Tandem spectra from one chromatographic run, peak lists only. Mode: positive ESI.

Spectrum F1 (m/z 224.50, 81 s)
# abundant (33-100%)
80.9461; 82.9437; 90.9751; 203.0504
# less abundant (8-33%)
96.9202; 158.9616; 191.0385; 202.0624; 204.0557; 205.0600; 218.0861; 219.0822
# low abundance (0-8%)
98.9167; 177.0595

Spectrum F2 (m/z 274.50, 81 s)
# abundant (33-100%)
80.9461; 104.1056; 221.0172
# less abundant (8-33%)
82.9435; 86.0950; 90.9750; 96.9204; 203.0523; 206.8936; 208.8904; 216.9224; 219.0829; 222.0210; 236.9925

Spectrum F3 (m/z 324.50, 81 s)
# abundant (33-100%)
80.9458; 82.9434; 203.0523; 206.8930; 216.9217; 221.0184; 280.0916
# less abundant (8-33%)
90.9753; 96.9205; 191.0408; 196.8649; 208.8903; 218.9184; 301.1408

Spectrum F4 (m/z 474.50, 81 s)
# abundant (33-100%)
206.8937; 216.9213; 218.9185; 256.8197
# less abundant (8-33%)
80.9462; 90.9753; 191.0404; 196.8633; 198.8605; 208.8902; 226.9506; 232.8960; 254.8218; 280.0905

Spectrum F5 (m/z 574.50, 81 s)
# abundant (33-100%)
206.8926; 216.9214; 218.9183; 226.9501; 254.8228; 256.8184
# less abundant (8-33%)
198.8609; 208.8895; 258.8169; 264.8508; 266.8484; 382.7661; 390.7994; 392.7950

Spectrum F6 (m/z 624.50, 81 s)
# abundant (33-100%)
206.8943; 216.9232; 218.9202; 226.9524; 254.8254; 256.8210; 382.7694
# less abundant (8-33%)
191.0414; 208.8910; 232.8972; 258.8184; 264.8539; 392.7979; 508.7141

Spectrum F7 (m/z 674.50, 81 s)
# abundant (33-100%)
216.9226; 226.9515
# less abundant (8-33%)
191.0406; 203.0534; 206.8936; 218.9198; 232.8969; 254.8237; 256.8203; 264.8547; 390.7986; 392.7953; 400.8268; 402.8268

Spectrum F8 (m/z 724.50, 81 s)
# abundant (33-100%)
203.0524; 216.9225; 218.9193; 226.9512
# less abundant (8-33%)
206.8940; 232.8971; 256.8197; 382.7681; 390.7980; 392.7947; 576.6994; 702.6429; 704.6484; 712.6718

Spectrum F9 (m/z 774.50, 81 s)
# abundant (33-100%)
216.9216; 226.9506; 392.7946; 634.6573; 752.5730; 754.5647; 760.6064; 762.6014; 764.5950; 770.6326; 772.6320
# less abundant (8-33%)
218.9190; 758.5634; 768.6045

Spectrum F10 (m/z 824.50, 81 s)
# abundant (33-100%)
216.9222; 226.9503; 782.4465; 800.4971; 802.4999; 804.4953; 808.5291; 810.5283; 812.5315; 814.5271; 816.5452; 818.5562; 820.5593; 822.5489

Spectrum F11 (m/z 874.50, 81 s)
# abundant (33-100%)
216.9224; 226.9513; 790.4699; 794.4631; 798.5037; 800.4959; 802.4971; 804.4968; 806.4950; 808.5285; 810.5209; 812.5253; 816.4995; 820.5462

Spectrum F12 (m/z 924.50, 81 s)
# abundant (33-100%)
216.9216; 790.4739; 792.4667; 798.4841; 800.5065; 802.4978; 804.4833; 808.5138; 810.5366; 812.5197; 814.5208; 904.5610; 906.5878; 908.6082

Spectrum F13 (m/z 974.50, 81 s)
# abundant (33-100%)
216.9234; 782.4437; 790.4781; 792.4754; 794.4639; 796.4422; 800.5026; 952.4952; 956.5266; 958.5197; 960.5207; 962.5035; 964.5500; 966.5623

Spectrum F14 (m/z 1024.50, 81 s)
# abundant (33-100%)
226.9510; 782.4420; 800.4941; 1002.4648; 1004.4614; 1006.4634; 1008.4582; 1010.4412; 1012.4778; 1014.5036; 1016.4905; 1018.4760; 1020.4709; 1022.4975

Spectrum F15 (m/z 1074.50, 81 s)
# abundant (33-100%)
800.5057; 802.4982; 810.5321; 1052.4082; 1054.4042; 1056.4005; 1058.4075; 1060.4458; 1062.4292; 1064.4280; 1066.4382; 1068.4161; 1070.4429; 1072.4397

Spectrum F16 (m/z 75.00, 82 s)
# abundant (33-100%)
59.0496; 61.0400; 70.0650
# less abundant (8-33%)
53.0028; 53.0405; 58.0684; 64.0159; 72.0825
# low abundance (0-8%)
55.0534; 56.0506; 58.9997; 62.0416; 69.0383; 71.0296

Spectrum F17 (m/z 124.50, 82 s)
# abundant (33-100%)
58.0654; 80.9485; 104.1086; 118.0885
# less abundant (8-33%)
59.0729; 60.0817; 64.0163; 70.0654; 82.9454; 84.0807; 90.9773; 96.0793
# low abundance (0-8%)
56.0502; 83.0228

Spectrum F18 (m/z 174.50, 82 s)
# abundant (33-100%)
70.0644; 80.9466; 82.9442
# less abundant (8-33%)
60.0552; 84.0802; 90.9755; 110.0692; 116.0702; 130.0936; 137.0696; 138.0524; 158.0939
# low abundance (0-8%)
157.0974; 170.0937

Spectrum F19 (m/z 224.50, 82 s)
# abundant (33-100%)
80.9460; 82.9434; 90.9752; 203.0511
# less abundant (8-33%)
96.9203; 158.9622; 191.0392; 204.0560; 205.0587; 219.0807
# low abundance (0-8%)
98.9169; 202.0651; 218.0846; 219.0259

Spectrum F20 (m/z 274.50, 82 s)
# abundant (33-100%)
80.9463; 82.9437; 203.0526; 221.0183
# less abundant (8-33%)
86.0957; 90.9754; 96.9205; 104.1061; 104.9907; 138.9055; 206.8934; 216.9226; 222.0215; 236.9911

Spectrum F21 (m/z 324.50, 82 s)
# abundant (33-100%)
80.9472; 82.9446; 140.0689; 191.0413; 203.0535; 206.8949; 216.9234; 221.0189; 280.0933
# less abundant (8-33%)
90.9770; 96.9215; 208.8907; 218.9205; 301.1428

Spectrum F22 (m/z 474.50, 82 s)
# abundant (33-100%)
206.8937; 216.9218; 218.9197; 226.9510; 256.8205
# less abundant (8-33%)
80.9464; 191.0403; 196.8651; 198.8613; 208.8901; 232.8959; 254.8244; 258.8168; 280.0918

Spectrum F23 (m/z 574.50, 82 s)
# abundant (33-100%)
206.8945; 216.9230; 256.8219
# less abundant (8-33%)
191.0421; 198.8628; 208.8921; 218.9203; 226.9520; 254.8254; 258.8185; 264.8541; 266.8516; 382.7683; 392.7950

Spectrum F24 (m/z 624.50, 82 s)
# abundant (33-100%)
206.8945; 216.9228; 218.9195; 226.9523; 254.8248; 256.8216
# less abundant (8-33%)
191.0412; 232.8973; 258.8183; 264.8544; 266.8504; 372.7394; 382.7674; 392.7947

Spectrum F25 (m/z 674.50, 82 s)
# abundant (33-100%)
216.9216; 226.9509
# less abundant (8-33%)
191.0390; 203.0519; 206.8930; 218.9194; 232.8958; 254.8229; 256.8196; 382.7668; 390.7989; 392.7947; 400.8278; 402.8253

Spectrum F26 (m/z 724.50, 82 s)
# abundant (33-100%)
203.0512; 216.9219; 218.9187; 226.9505
# less abundant (8-33%)
206.8914; 232.8947; 256.8200; 382.7642; 392.7960; 576.6970; 586.7278; 702.6384; 704.6372; 712.6710

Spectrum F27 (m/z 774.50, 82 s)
# abundant (33-100%)
203.0521; 216.9218; 218.9191; 226.9509; 232.8952; 382.7671; 392.7952; 752.5717; 754.5681; 760.5982; 762.5991; 764.5903; 770.6292; 772.6250

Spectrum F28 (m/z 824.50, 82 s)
# abundant (33-100%)
216.9237; 226.9521; 800.5014; 802.5056; 804.4909; 806.5028; 808.5303; 810.5369; 812.5325; 814.5124; 816.5124; 818.5608; 820.5613; 822.5518

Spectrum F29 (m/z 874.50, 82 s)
# abundant (33-100%)
216.9214; 226.9502; 782.4455; 790.4696; 792.4687; 798.4949; 800.4974; 802.4941; 806.4805; 808.5235; 810.5218; 812.5192; 816.5024; 820.5466

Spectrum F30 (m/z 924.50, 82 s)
# abundant (33-100%)
216.9224; 226.9518; 790.4751; 792.4747; 796.4547; 800.5091; 802.5031; 804.4921; 806.4858; 808.5223; 810.5316; 812.5287; 906.6013; 912.5624

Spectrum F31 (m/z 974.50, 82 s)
# abundant (33-100%)
216.9215; 226.9507; 782.4385; 790.4695; 792.4700; 794.4646; 796.4465; 798.4678; 952.5159; 954.5243; 956.5356; 964.5301; 966.5579; 968.5402

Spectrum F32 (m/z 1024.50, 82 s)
# abundant (33-100%)
216.9230; 780.4432; 782.4388; 784.4444; 1002.4461; 1004.4612; 1006.4635; 1008.4485; 1010.4555; 1012.4754; 1014.4830; 1016.4640; 1018.4804; 1024.4944

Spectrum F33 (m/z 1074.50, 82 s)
# abundant (33-100%)
800.4991; 802.4973; 810.5244; 812.5140; 1054.3712; 1056.3931; 1058.4146; 1060.4303; 1062.4229; 1064.4260; 1066.4142; 1068.4293; 1070.4189; 1072.4490

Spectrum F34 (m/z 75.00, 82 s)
# abundant (33-100%)
59.0585; 61.0381
# less abundant (8-33%)
58.0646; 60.0572
# low abundance (0-8%)
50.0152; 51.0220; 53.0028; 56.0500; 62.0416; 64.0145; 65.0403; 70.0629; 72.0809

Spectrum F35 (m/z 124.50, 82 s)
# abundant (33-100%)
58.0645; 80.9468; 96.0773; 104.1061; 118.0854
# less abundant (8-33%)
59.0723; 60.0799; 64.0149; 70.0644; 82.9438; 84.0434; 84.0797; 90.9755
# low abundance (0-8%)
56.0489

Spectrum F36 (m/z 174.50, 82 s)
# abundant (33-100%)
70.0637; 80.9460; 82.9436; 90.9751
# less abundant (8-33%)
60.0543; 84.0797; 110.0700; 116.0691; 130.0931; 138.0512; 138.9037; 140.0676; 156.0408; 158.0910

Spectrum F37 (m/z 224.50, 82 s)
# abundant (33-100%)
80.9462; 82.9436; 90.9752; 203.0503; 204.0552
# less abundant (8-33%)
96.9202; 158.9625; 191.0387; 205.0582; 219.0253
# low abundance (0-8%)
98.9169; 104.9907; 218.0857; 219.0809

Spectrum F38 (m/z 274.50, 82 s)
# abundant (33-100%)
80.9462; 203.0525; 221.0183
# less abundant (8-33%)
82.9438; 90.9753; 96.9208; 104.1063; 104.9908; 138.9061; 204.0555; 206.8940; 216.9227
# low abundance (0-8%)
208.8917; 225.0339

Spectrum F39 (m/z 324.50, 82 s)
# abundant (33-100%)
80.9462; 82.9434; 140.0672; 203.0521; 206.8933; 216.9217; 280.0902
# less abundant (8-33%)
90.9758; 96.9206; 191.0402; 208.8902; 218.9191; 221.0178; 301.1413

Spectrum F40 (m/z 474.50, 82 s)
# abundant (33-100%)
206.8920; 216.9209; 218.9185; 226.9504; 256.8176
# less abundant (8-33%)
80.9462; 191.0396; 196.8634; 198.8609; 208.8889; 232.8950; 254.8211; 258.8143; 280.0912

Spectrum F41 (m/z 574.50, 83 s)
# abundant (33-100%)
206.8941; 208.8914; 216.9223; 218.9200; 226.9521; 254.8235; 256.8217
# less abundant (8-33%)
191.0412; 198.8616; 258.8182; 264.8533; 266.8501; 382.7672; 392.7973

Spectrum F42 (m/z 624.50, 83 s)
# abundant (33-100%)
206.8943; 216.9232; 218.9199; 226.9520; 254.8249; 256.8217; 258.8185; 266.8505; 382.7685; 392.7960
# less abundant (8-33%)
191.0408; 208.8918; 232.8974; 264.8543

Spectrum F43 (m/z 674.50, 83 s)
# abundant (33-100%)
191.0408; 216.9223; 218.9203; 226.9513; 254.8242; 256.8208
# less abundant (8-33%)
203.0525; 206.8939; 232.8969; 264.8529; 266.8489; 382.7667; 392.7951; 400.8264

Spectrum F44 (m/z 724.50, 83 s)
# abundant (33-100%)
203.0515; 216.9213; 218.9185; 226.9505
# less abundant (8-33%)
191.0394; 232.8953; 256.8213; 382.7647; 390.7967; 392.7937; 576.6991; 702.6406; 714.6650; 722.6997

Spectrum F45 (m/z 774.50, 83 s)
# abundant (33-100%)
203.0530; 216.9219; 218.9189; 226.9517; 752.5753; 754.5602; 760.6046; 762.6013; 764.5963; 770.6330; 772.6319
# less abundant (8-33%)
382.7674; 664.5295; 766.5718

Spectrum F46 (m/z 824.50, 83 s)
# abundant (33-100%)
203.0523; 216.9233; 226.9524; 800.5037; 802.5036; 806.4877; 808.5346; 810.5300; 812.5292; 814.5118; 816.5031; 818.5681; 820.5635; 822.5535

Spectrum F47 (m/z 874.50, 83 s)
# abundant (33-100%)
203.0533; 216.9237; 226.9528; 782.4441; 790.4761; 792.4788; 800.5078; 802.5079; 806.4882; 808.5356; 810.5290; 812.5271; 816.5032; 820.5563

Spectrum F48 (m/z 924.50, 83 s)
# abundant (33-100%)
216.9221; 788.4617; 790.4741; 792.4656; 794.4665; 796.4611; 800.5037; 802.4958; 804.4831; 806.4769; 810.5256; 812.5272; 902.5556; 904.5549

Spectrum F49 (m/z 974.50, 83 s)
# abundant (33-100%)
216.9218; 780.4453; 782.4394; 790.4686; 792.4698; 794.4609; 796.4604; 954.5236; 956.5170; 958.5310; 962.4980; 964.5493; 966.5482; 972.5317

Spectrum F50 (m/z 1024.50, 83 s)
# abundant (33-100%)
780.4503; 782.4413; 784.4329; 1002.4698; 1004.4640; 1006.4697; 1008.4540; 1010.4471; 1014.4890; 1016.4868; 1018.4725; 1020.4543; 1022.4965; 1024.5111

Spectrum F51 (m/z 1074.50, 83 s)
# abundant (33-100%)
800.4978; 802.5011; 810.5239; 1052.3990; 1054.3962; 1056.3796; 1058.3969; 1060.4291; 1062.4279; 1064.4261; 1066.4186; 1068.4170; 1070.3864; 1072.4600

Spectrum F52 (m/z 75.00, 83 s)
# abundant (33-100%)
59.0604
# less abundant (8-33%)
61.0406
# low abundance (0-8%)
53.0035; 53.0205; 56.0511; 58.0669; 58.8834; 59.5346; 60.0648; 62.0381; 64.0168; 69.0403; 70.0659; 72.0812

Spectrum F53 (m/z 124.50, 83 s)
# abundant (33-100%)
58.0643; 59.0720; 60.0803; 80.9467; 104.1056; 118.0854
# less abundant (8-33%)
64.0153; 82.9439; 83.0206; 84.0434; 84.0798; 90.9758; 96.0772; 119.0886

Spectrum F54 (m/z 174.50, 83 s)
# abundant (33-100%)
70.0654; 80.9481; 82.9452
# less abundant (8-33%)
60.0564; 84.0818; 90.9777; 110.0719; 116.0717; 118.0862; 130.0931; 140.0674; 156.0410
# low abundance (0-8%)
145.0489; 170.0935

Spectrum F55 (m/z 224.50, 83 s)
# abundant (33-100%)
80.9468; 82.9439; 90.9754; 203.0522; 204.0574
# less abundant (8-33%)
96.9209; 158.9643; 191.0408; 205.0592
# low abundance (0-8%)
98.9177; 104.9907; 140.0681; 202.0693; 219.0253

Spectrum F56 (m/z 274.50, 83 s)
# abundant (33-100%)
80.9468; 203.0526
# less abundant (8-33%)
82.9442; 90.9759; 96.9214; 104.9914; 140.0684; 165.0133; 204.0565; 206.8947; 208.8908; 216.9229; 221.0188; 225.0355

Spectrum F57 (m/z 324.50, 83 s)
# abundant (33-100%)
80.9460; 82.9429; 140.0665; 203.0510; 216.9215
# less abundant (8-33%)
90.9754; 96.9200; 191.0388; 196.8631; 204.0552; 206.8934; 208.8897; 218.9190; 280.0909

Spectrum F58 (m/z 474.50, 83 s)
# abundant (33-100%)
206.8939; 216.9224; 218.9194; 256.8201
# less abundant (8-33%)
80.9465; 191.0406; 196.8638; 198.8622; 208.8905; 226.9516; 232.8970; 254.8235; 258.8188; 266.8510

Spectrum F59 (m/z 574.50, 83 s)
# abundant (33-100%)
206.8940; 216.9227; 218.9193; 226.9521; 254.8237; 256.8206
# less abundant (8-33%)
191.0400; 196.8643; 208.8907; 258.8176; 264.8533; 266.8507; 382.7684; 392.7969

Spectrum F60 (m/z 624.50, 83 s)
# abundant (33-100%)
203.0526; 206.8931; 216.9224; 226.9517; 254.8235; 256.8200; 382.7658
# less abundant (8-33%)
191.0403; 218.9196; 232.8964; 258.8177; 266.8494; 372.7370; 392.7945

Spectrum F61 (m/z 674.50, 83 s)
# abundant (33-100%)
203.0520; 216.9224; 218.9188; 226.9504; 256.8199
# less abundant (8-33%)
191.0390; 206.8936; 232.8960; 254.8235; 382.7646; 390.7959; 392.7939; 400.8253; 402.8234

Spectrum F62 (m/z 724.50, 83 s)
# abundant (33-100%)
203.0523; 216.9224; 226.9520
# less abundant (8-33%)
191.0411; 206.8932; 218.9197; 219.0279; 232.8974; 256.8215; 382.7671; 392.7966; 702.6489; 704.6416; 712.6735

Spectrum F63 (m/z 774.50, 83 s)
# abundant (33-100%)
203.0529; 216.9227; 218.9195; 226.9504; 392.7977; 750.5678; 752.5698; 758.5805; 760.5963; 762.5986; 764.5988; 768.5989; 770.6283; 772.6321

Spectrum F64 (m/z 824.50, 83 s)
# abundant (33-100%)
203.0527; 216.9222; 226.9518; 800.5037; 802.4990; 804.4888; 808.5309; 810.5311; 812.5250; 814.5176; 816.5215; 818.5609; 820.5591; 822.5545

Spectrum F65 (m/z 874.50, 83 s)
# abundant (33-100%)
203.0524; 216.9223; 226.9519; 782.4424; 792.4691; 796.4698; 800.5062; 802.4869; 808.5315; 810.5299; 812.5188; 814.5127; 818.5416; 820.5544

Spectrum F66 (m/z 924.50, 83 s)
# abundant (33-100%)
216.9214; 790.4656; 792.4629; 794.4543; 796.4358; 798.4843; 800.4993; 802.4976; 806.4706; 810.5276; 812.5203; 814.4972; 910.5741; 914.5480

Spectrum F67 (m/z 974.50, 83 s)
# abundant (33-100%)
216.9223; 780.4445; 782.4385; 788.4574; 790.4595; 792.4626; 794.4534; 954.5276; 956.5223; 958.5080; 962.5099; 964.5294; 966.5455; 972.5178

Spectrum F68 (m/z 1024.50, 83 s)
# abundant (33-100%)
782.4424; 798.4582; 810.5260; 1002.4500; 1004.4664; 1006.4679; 1008.4578; 1010.4313; 1012.4758; 1014.4791; 1016.4791; 1018.4600; 1020.4719; 1022.4861

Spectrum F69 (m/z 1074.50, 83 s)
# abundant (33-100%)
798.4922; 800.5051; 802.5047; 812.5135; 1052.3883; 1054.4005; 1056.3853; 1060.3988; 1062.4268; 1064.4147; 1066.4271; 1068.4193; 1070.4218; 1072.4445

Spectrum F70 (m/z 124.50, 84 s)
# abundant (33-100%)
58.0650; 59.0722; 80.9468; 104.1062; 118.0855
# less abundant (8-33%)
60.0800; 82.9441; 83.0205; 90.9753; 96.0774; 119.0892
# low abundance (0-8%)
64.0150; 84.0450; 84.0807

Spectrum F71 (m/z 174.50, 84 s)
# abundant (33-100%)
70.0645; 80.9468; 82.9441; 90.9753; 118.0859
# less abundant (8-33%)
60.0553; 85.0276; 110.0702; 116.0700; 130.0946; 156.0413
# low abundance (0-8%)
138.9057; 151.0482; 170.0914

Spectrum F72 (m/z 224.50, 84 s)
# abundant (33-100%)
80.9481; 82.9453; 90.9773; 203.0535
# less abundant (8-33%)
96.9218; 104.9928; 158.9648; 191.0418; 204.0574; 205.0613
# low abundance (0-8%)
98.9192; 138.9065; 202.0717; 219.0270

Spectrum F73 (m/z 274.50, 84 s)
# abundant (33-100%)
80.9484; 203.0535
# less abundant (8-33%)
82.9457; 90.9779; 96.9230; 104.9939; 140.0691; 165.0155; 204.0572; 206.8954; 208.8936; 216.9246; 221.0200; 225.0374

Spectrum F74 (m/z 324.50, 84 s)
# abundant (33-100%)
80.9481; 140.0692; 203.0539; 216.9240
# less abundant (8-33%)
82.9453; 90.9771; 96.9223; 191.0421; 196.8666; 198.8630; 206.8949; 208.8927; 218.9213; 301.1431

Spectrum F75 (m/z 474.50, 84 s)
# abundant (33-100%)
206.8960; 216.9249; 218.9229; 226.9544; 256.8240
# less abundant (8-33%)
80.9482; 191.0427; 196.8673; 198.8637; 208.8938; 232.8999; 254.8272; 258.8207; 264.8558

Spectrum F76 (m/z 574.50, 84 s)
# abundant (33-100%)
206.8939; 216.9222; 218.9195; 226.9525; 254.8232; 256.8198; 264.8521
# less abundant (8-33%)
191.0397; 196.8635; 208.8904; 258.8163; 266.8476; 382.7666; 392.7952

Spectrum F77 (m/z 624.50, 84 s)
# abundant (33-100%)
191.0411; 206.8949; 216.9244; 218.9219; 226.9530; 232.8982; 254.8256; 256.8225; 258.8195; 264.8548; 382.7707; 392.7989
# less abundant (8-33%)
266.8510; 432.6960

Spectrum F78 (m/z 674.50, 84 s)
# abundant (33-100%)
191.0421; 203.0544; 216.9252; 218.9223; 226.9541; 254.8264; 256.8226
# less abundant (8-33%)
206.8966; 232.8984; 264.8543; 390.8002; 392.7971; 400.8318; 402.8273

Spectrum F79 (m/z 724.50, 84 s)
# abundant (33-100%)
203.0548; 216.9252; 226.9553
# less abundant (8-33%)
191.0423; 218.9227; 219.0302; 232.8997; 256.8225; 382.7689; 392.7990; 576.7034; 704.6485; 712.6801; 714.6760

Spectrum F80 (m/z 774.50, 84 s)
# abundant (33-100%)
203.0530; 216.9238; 226.9528; 760.6065; 762.6041; 770.6309; 772.6302
# less abundant (8-33%)
219.0277; 383.1149; 392.7965; 548.6110; 606.5703; 752.5697; 754.5692

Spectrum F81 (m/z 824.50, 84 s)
# abundant (33-100%)
203.0541; 216.9252; 226.9544; 782.4517; 802.4997; 804.4923; 806.4891; 810.5352; 812.5341; 814.5090; 816.5050; 818.5598; 820.5630; 822.5655

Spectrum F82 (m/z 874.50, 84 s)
# abundant (33-100%)
216.9230; 226.9522; 784.4436; 790.4782; 792.4680; 794.4521; 798.4688; 800.4944; 802.4974; 804.4958; 810.5277; 812.5164; 820.5510; 856.5912

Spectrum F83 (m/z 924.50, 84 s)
# abundant (33-100%)
216.9240; 790.4740; 792.4716; 794.4598; 796.4431; 800.4974; 802.5017; 804.4797; 806.4791; 808.5352; 810.5361; 812.5243; 908.6061; 912.5878

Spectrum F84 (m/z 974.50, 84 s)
# abundant (33-100%)
780.4473; 782.4529; 784.4440; 790.4750; 792.4747; 794.4528; 798.4505; 954.5284; 956.5380; 958.5270; 960.5161; 962.5164; 964.5421; 968.5693

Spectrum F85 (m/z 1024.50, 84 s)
# abundant (33-100%)
780.4383; 782.4382; 784.4377; 798.4594; 1002.4554; 1004.4590; 1006.4641; 1010.4568; 1012.4713; 1014.4871; 1016.4863; 1020.4685; 1022.4937; 1024.5106

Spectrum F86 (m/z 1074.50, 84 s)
# abundant (33-100%)
798.4606; 800.5026; 802.5037; 810.5220; 1052.3937; 1054.4010; 1056.3792; 1060.3958; 1062.4409; 1064.4218; 1066.4189; 1068.4109; 1070.4259; 1072.4429

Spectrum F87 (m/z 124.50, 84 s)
# abundant (33-100%)
58.0642; 59.0719; 80.9466; 104.1057; 118.0849
# less abundant (8-33%)
60.0797; 82.9436; 84.0435; 96.0780; 119.0879
# low abundance (0-8%)
61.0385; 64.0146; 83.0210; 90.9753

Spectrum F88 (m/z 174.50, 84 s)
# abundant (33-100%)
70.0647; 80.9465; 82.9438; 118.0851
# less abundant (8-33%)
59.0658; 84.0799; 85.0276; 90.9751; 110.0689; 116.0695; 130.0909; 138.9048; 145.0490; 156.0407

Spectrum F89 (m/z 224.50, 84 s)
# abundant (33-100%)
80.9480; 82.9450; 90.9769; 203.0520; 204.0562
# less abundant (8-33%)
96.9221; 104.9930; 158.9643; 191.0393; 205.0614
# low abundance (0-8%)
98.9196; 134.0197; 202.0705; 219.0243

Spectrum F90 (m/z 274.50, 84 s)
# abundant (33-100%)
80.9478; 82.9453; 203.0531
# less abundant (8-33%)
90.9773; 96.9227; 104.9929; 140.0693; 149.0239; 165.0146; 204.0574; 206.8949; 216.9240; 221.0206; 225.0367

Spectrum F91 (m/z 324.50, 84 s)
# abundant (33-100%)
80.9480; 203.0538; 216.9244
# less abundant (8-33%)
82.9453; 90.9777; 96.9229; 140.0695; 191.0417; 196.8665; 198.8632; 204.0582; 206.8951; 208.8927; 218.9213

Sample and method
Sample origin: Homo sapiens
MS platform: TripleTOF 5600+
Study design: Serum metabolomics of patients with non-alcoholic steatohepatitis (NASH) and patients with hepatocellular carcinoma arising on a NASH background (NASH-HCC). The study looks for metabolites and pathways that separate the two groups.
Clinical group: NASH without carcinoma
Material: serum
Method: SWATH positive mode
Study: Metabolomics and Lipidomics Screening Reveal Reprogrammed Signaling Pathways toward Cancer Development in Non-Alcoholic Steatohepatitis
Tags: NASH, HCC, Cancer, Metabolomics
Accession: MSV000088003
